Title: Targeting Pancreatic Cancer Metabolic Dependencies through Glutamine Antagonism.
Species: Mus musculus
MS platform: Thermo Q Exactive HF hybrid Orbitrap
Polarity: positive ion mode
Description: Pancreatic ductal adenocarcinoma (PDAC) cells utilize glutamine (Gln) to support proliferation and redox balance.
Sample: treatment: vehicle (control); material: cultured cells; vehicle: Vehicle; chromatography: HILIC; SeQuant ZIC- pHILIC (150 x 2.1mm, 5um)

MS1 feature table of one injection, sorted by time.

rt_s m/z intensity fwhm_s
1173 78.0367 3.6e4 9
1176 212.1511 7.3e4 20
1178 252.1623 6.8e4 23
1178 121.9132 4.5e4 5
1178 121.8908 3.7e4 5
1182 405.1980 4.5e4 37
1185 193.0948 4.6e4 35
1188 252.0481 4.3e4 19
1195 121.9332 3.7e4 8
1197 226.1797 9.7e4 402
1197 78.0350 3.7e4 4
1202 121.9144 6.5e4 8
1202 121.9368 6.2e4 13
1204 228.1956 7.4e4 283
1204 244.1902 3.8e4 256
1205 78.0132 6.2e4 20
1205 621.3159 4.7e4 17
1206 121.8906 6.5e4 14
1206 78.0361 5.9e4 13
1208 121.9143 8.3e4 4
1208 710.2190 6.7e4 22
1208 78.0253 4.4e4 8
1208 257.1486 4.2e4 26
1209 175.1600 1.3e5 12
1209 710.0755 6.2e4 46
1209 70.0658 5.7e4 17
1209 617.9448 4.1e4 9
1209 158.1539 3.8e4 44
1211 121.9112 9.5e4 9
1211 212.1498 9.1e4 13
1211 121.9336 6.2e4 7
1212 185.0808 1.3e5 26
1212 175.0763 1.1e5 12
1212 186.1332 8.5e4 12
1212 78.0120 6.9e4 8
1212 146.1651 6.8e4 337
1212 709.7900 6.0e4 20
1212 78.0238 5.7e4 5
1212 354.0347 5.1e4 268
1213 121.9344 7.4e4 12
1213 102.1280 5.0e4 91
1213 387.2089 4.6e4 19
1213 621.5674 3.8e4 19
1213 487.6592 3.7e4 41
1214 185.1719 1.3e5 12
1214 78.0346 6.9e4 9
1214 78.0105 6.2e4 8
1214 212.0404 5.7e4 12
1214 139.0500 3.7e4 34
1216 197.1006 2.1e5 25
1216 185.0823 1.3e5 13
1216 194.0844 1.0e5 322
1216 219.0824 9.7e4 23
1216 229.0908 9.7e4 23
1216 121.8885 7.6e4 6
1216 139.1229 6.2e4 115
1216 78.0224 5.8e4 6
1216 75.0761 4.9e4 17
1216 487.6511 4.5e4 9
1216 219.1082 4.2e4 27
1216 241.1542 4.1e4 101
1216 185.0357 3.7e4 18
1217 187.1311 1.3e5 29
1217 78.0354 6.1e4 6
1217 121.9119 5.9e4 5
1218 121.9134 7.8e4 6
1218 78.0134 6.2e4 8
1218 70.0658 5.8e4 15
1218 78.0244 5.6e4 6
1218 229.1168 4.2e4 27
1218 167.1163 3.8e4 25
1218 355.2871 3.7e4 185
1220 121.9361 6.9e4 6
1220 121.8924 6.4e4 8
1220 828.0867 3.7e4 35
1221 167.1035 2.3e5 33
1221 122.0845 1.6e5 30
1221 78.0361 5.7e4 8
1221 78.0139 5.6e4 5
1221 618.0712 4.0e4 13
1222 207.1090 2.1e5 25
1222 121.9150 8.7e4 10
1223 121.9155 5.5e4 14
1223 121.9389 3.4e4 8
1225 175.1594 6.8e4 10
1225 75.0761 5.7e4 8
1225 78.0377 4.9e4 6
1225 121.8950 4.4e4 6
1225 194.1175 4.2e4 161
1226 121.9378 5.8e4 8
1226 78.0150 5.3e4 9
1226 121.9174 5.1e4 8
1226 78.0259 4.9e4 10
1226 487.6718 4.0e4 6
1227 103.9557 1.3e5 81
1227 212.1512 8.7e4 17
1227 78.0369 5.2e4 10
1227 709.6447 4.0e4 26
1227 262.8873 3.7e4 18
1228 121.9130 7.6e4 9
